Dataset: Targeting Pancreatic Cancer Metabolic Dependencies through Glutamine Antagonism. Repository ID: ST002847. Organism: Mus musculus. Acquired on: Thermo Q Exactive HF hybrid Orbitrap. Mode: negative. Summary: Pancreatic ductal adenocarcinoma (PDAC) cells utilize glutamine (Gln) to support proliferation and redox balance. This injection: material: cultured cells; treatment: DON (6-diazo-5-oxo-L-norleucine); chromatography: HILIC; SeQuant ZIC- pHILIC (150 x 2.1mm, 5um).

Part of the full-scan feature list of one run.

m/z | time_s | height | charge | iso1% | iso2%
611.4231 | 891 | 3.5e4 | - | - | -
91.0369 | 891 | 3.5e4 | - | - | -
714.2419 | 891 | 2.7e4 | 1 | 31 | -
191.0189 | 892 | 1.2e5 | - | - | -
96.9514 | 892 | 7.7e4 | - | - | -
318.0932 | 892 | 4.8e4 | - | - | -
610.8690 | 892 | 3.5e4 | - | - | -
168.9803 | 893 | 1.4e5 | - | - | -
272.0881 | 893 | 3.1e4 | - | - | -
614.1411 | 895 | 3.2e4 | - | - | -
132.8666 | 896 | 8.6e4 | - | - | -
96.9510 | 896 | 7.7e4 | - | - | -
610.1111 | 896 | 3.7e4 | - | - | -
121.8906 | 896 | 3.7e4 | - | - | -
304.0600 | 896 | 2.8e4 | - | - | -
243.0616 | 897 | 1.3e5 | 1 | 7 | -
96.9756 | 897 | 6.8e4 | - | - | -
121.8881 | 899 | 3.7e4 | - | - | -
78.0200 | 899 | 2.7e4 | - | - | -
96.9853 | 900 | 7.9e4 | - | - | -
94.9964 | 900 | 7.6e4 | - | - | -
121.8668 | 900 | 3.1e4 | - | - | -
261.1482 | 900 | 2.7e4 | - | - | -
588.0729 | 901 | 3.7e4 | 1 | 24 | -
78.0206 | 901 | 3.1e4 | - | - | -
276.5571 | 901 | 2.9e4 | - | - | -
96.9511 | 902 | 7.8e4 | - | - | -
535.0824 | 902 | 3.7e4 | - | - | -
121.9107 | 902 | 3.1e4 | - | - | -
157.1226 | 902 | 3.1e4 | - | - | -
78.9450 | 904 | 1.1e5 | - | - | -
88.9715 | 904 | 4.9e4 | - | - | -
166.9347 | 904 | 4.1e4 | - | - | -
121.8679 | 905 | 3.0e4 | - | - | -
156.9353 | 907 | 9.0e4 | - | - | -
113.0343 | 907 | 7.0e4 | - | - | -
89.0024 | 907 | 4.0e4 | - | - | -
415.0381 | 907 | 3.5e4 | - | - | -
132.0289 | 907 | 3.3e4 | - | - | -
322.9286 | 908 | 9.6e4 | - | - | -
148.9633 | 908 | 8.6e4 | - | - | -
210.9714 | 908 | 7.9e4 | - | - | -
334.9566 | 908 | 7.6e4 | - | - | -
373.2082 | 908 | 3.0e4 | 1 | 21 | -
269.0384 | 908 | 2.9e4 | - | - | -
158.9431 | 908 | 2.7e4 | - | - | -
270.9381 | 908 | 2.7e4 | - | - | -
228.9201 | 909 | 1.2e5 | - | - | -
96.9853 | 909 | 7.2e4 | - | - | -
287.9523 | 909 | 4.7e4 | - | - | -
366.9256 | 909 | 3.4e4 | - | - | -
96.9415 | 912 | 1.7e5 | - | - | -
345.0236 | 912 | 4.1e4 | - | - | -
134.8642 | 912 | 3.5e4 | - | - | -
96.9847 | 913 | 6.6e4 | - | - | -
404.0424 | 913 | 3.5e4 | - | - | -
205.0344 | 913 | 3.0e4 | - | - | -
273.0007 | 914 | 1.4e5 | 1 | 5 | -
348.9012 | 914 | 6.8e4 | - | - | -
270.9243 | 914 | 5.0e4 | - | - | -
336.8765 | 914 | 3.1e4 | - | - | -
330.8908 | 914 | 3.0e4 | - | - | -
216.9178 | 916 | 1.5e5 | - | - | -
282.9520 | 916 | 1.3e5 | - | - | -
96.9240 | 916 | 3.5e4 | - | - | -
238.8998 | 916 | 2.7e4 | - | - | -
272.9133 | 916 | 2.6e4 | - | - | -
497.0995 | 916 | 2.6e4 | - | - | -
336.8671 | 917 | 7.1e4 | - | - | -
121.9113 | 918 | 7.0e4 | - | - | -
78.0205 | 918 | 6.1e4 | - | - | -
174.8943 | 918 | 5.9e4 | - | - | -
175.9359 | 918 | 5.8e4 | - | - | -
77.9978 | 918 | 5.4e4 | - | - | -
78.0091 | 918 | 4.7e4 | - | - | -
238.8901 | 918 | 3.9e4 | - | - | -
207.8298 | 918 | 3.1e4 | - | - | -
78.0316 | 918 | 2.7e4 | - | - | -
126.9039 | 919 | 5.4e4 | - | - | -
91.0054 | 919 | 4.7e4 | - | - | -
94.9916 | 919 | 4.7e4 | - | - | -
156.9255 | 919 | 2.8e4 | - | - | -
358.8387 | 919 | 2.7e4 | - | - | -
94.9628 | 921 | 7.4e4 | - | - | -
78.0218 | 921 | 5.6e4 | - | - | -
487.5657 | 921 | 4.4e4 | - | - | -
78.0093 | 921 | 3.8e4 | - | - | -
91.0371 | 921 | 3.8e4 | - | - | -
127.8964 | 921 | 3.3e4 | - | - | -
78.0201 | 921 | 2.8e4 | - | - | -
121.8622 | 921 | 2.7e4 | - | - | -
77.9980 | 922 | 7.1e4 | - | - | -
216.8499 | 922 | 4.3e4 | - | - | -
121.9342 | 922 | 3.7e4 | - | - | -
98.9366 | 923 | 1.1e5 | - | - | -
121.8679 | 923 | 1.1e5 | - | - | -
77.9989 | 923 | 9.0e4 | - | - | -
78.0212 | 923 | 8.4e4 | - | - | -
276.8750 | 923 | 3.7e4 | - | - | -
77.9874 | 923 | 3.2e4 | - | - | -
472.7802 | 923 | 3.2e4 | - | - | -
121.8961 | 923 | 3.1e4 | - | - | -
121.8707 | 923 | 2.9e4 | - | - | -
78.0137 | 923 | 2.6e4 | - | - | -
218.9041 | 925 | 1.1e5 | - | - | -
254.8931 | 925 | 1.1e5 | - | - | -
121.8908 | 925 | 1.1e5 | - | - | -
121.9131 | 925 | 1.0e5 | - | - | -
78.0219 | 925 | 9.2e4 | - | - | -
121.8690 | 925 | 9.1e4 | - | - | -
77.9988 | 925 | 8.0e4 | - | - | -
121.8932 | 925 | 6.2e4 | - | - | -
78.0106 | 925 | 5.3e4 | - | - | -
97.1852 | 925 | 4.8e4 | - | - | -
196.8723 | 925 | 4.6e4 | - | - | -
78.0120 | 925 | 4.4e4 | - | - | -
91.0049 | 925 | 4.4e4 | - | - | -
78.0341 | 925 | 3.9e4 | - | - | -
374.8515 | 925 | 3.6e4 | - | - | -
78.0004 | 925 | 3.5e4 | - | - | -
121.8466 | 925 | 3.4e4 | - | - | -
121.8923 | 925 | 2.9e4 | - | - | -
121.8983 | 925 | 2.6e4 | - | - | -
78.0203 | 926 | 1.0e5 | - | - | -
98.9727 | 926 | 9.8e4 | - | - | -
308.0468 | 926 | 7.9e4 | - | - | -
314.8757 | 926 | 7.8e4 | - | - | -
352.8315 | 926 | 4.6e4 | - | - | -
77.9868 | 926 | 4.3e4 | - | - | -
196.9735 | 926 | 4.2e4 | - | - | -
406.0141 | 926 | 3.5e4 | - | - | -
121.9004 | 926 | 3.1e4 | - | - | -
547.9438 | 926 | 2.8e4 | - | - | -
434.8244 | 926 | 2.7e4 | - | - | -
456.8059 | 927 | 1.5e5 | - | - | -
121.8891 | 927 | 1.0e5 | - | - | -
77.9978 | 927 | 9.5e4 | - | - | -
78.0087 | 927 | 8.3e4 | - | - | -
121.9136 | 927 | 7.4e4 | - | - | -
232.8823 | 927 | 7.0e4 | - | - | -
487.5561 | 927 | 6.5e4 | - | - | -
78.0209 | 927 | 6.0e4 | - | - | -
96.7333 | 927 | 5.4e4 | - | - | -
78.0324 | 927 | 4.8e4 | - | - | -
338.8535 | 927 | 4.6e4 | - | - | -
294.8855 | 927 | 4.0e4 | - | - | -
78.0147 | 927 | 3.3e4 | - | - | -
121.8442 | 927 | 3.2e4 | - | - | -
92.0241 | 927 | 2.9e4 | - | - | -
218.9126 | 927 | 2.9e4 | - | - | -
98.9721 | 929 | 1.0e5 | - | - | -
78.0092 | 929 | 4.7e4 | - | - | -
111.0071 | 929 | 4.3e4 | - | - | -
74.0236 | 929 | 4.0e4 | - | - | -
196.9717 | 929 | 3.5e4 | - | - | -
97.9634 | 929 | 3.2e4 | - | - | -
121.8658 | 930 | 8.9e4 | - | - | -
80.9639 | 930 | 8.2e4 | - | - | -
77.9959 | 930 | 7.2e4 | - | - | -
121.8867 | 930 | 7.0e4 | - | - | -
121.9082 | 930 | 6.3e4 | - | - | -
91.0364 | 930 | 4.7e4 | - | - | -
216.9658 | 930 | 4.3e4 | - | - | -
78.0177 | 930 | 3.4e4 | - | - | -
216.8292 | 930 | 3.0e4 | - | - | -
174.0116 | 930 | 2.8e4 | - | - | -
169.0975 | 930 | 2.7e4 | - | - | -
96.7336 | 931 | 4.1e4 | - | - | -
97.1848 | 931 | 4.1e4 | - | - | -
96.9456 | 931 | 3.9e4 | - | - | -
138.9693 | 932 | 1.7e5 | - | - | -
94.9964 | 932 | 8.2e4 | - | - | -
96.9242 | 932 | 5.4e4 | - | - | -
158.9331 | 932 | 3.5e4 | - | - | -
290.9665 | 932 | 3.3e4 | - | - | -
156.9259 | 932 | 3.1e4 | - | - | -
254.9028 | 934 | 1.5e5 | - | - | -
442.0155 | 934 | 1.3e5 | 1 | 9 | -
282.9521 | 934 | 9.6e4 | - | - | -
175.9359 | 934 | 9.1e4 | 1 | 22 | -
236.8920 | 934 | 7.4e4 | - | - | -
336.8674 | 934 | 6.6e4 | - | - | -
121.9100 | 934 | 5.3e4 | - | - | -
158.9338 | 934 | 4.1e4 | - | - | -
78.0308 | 934 | 2.8e4 | - | - | -
216.9178 | 935 | 1.4e5 | - | - | -
604.0676 | 935 | 5.6e4 | 1 | 22 | -
336.8765 | 935 | 4.3e4 | - | - | -
314.8694 | 935 | 3.6e4 | - | - | -
352.9573 | 935 | 3.2e4 | - | - | -
238.8997 | 936 | 4.1e4 | - | - | -
253.9131 | 936 | 2.7e4 | - | - | -
121.8883 | 938 | 4.4e4 | - | - | -
78.0195 | 938 | 3.6e4 | - | - | -
348.9014 | 939 | 1.0e5 | 1 | 14 | -
270.9244 | 939 | 7.5e4 | - | - | -
288.9486 | 939 | 5.5e4 | - | - | -
404.0423 | 939 | 4.2e4 | - | - | -
121.8644 | 939 | 3.2e4 | - | - | -
228.9201 | 939 | 2.7e4 | - | - | -
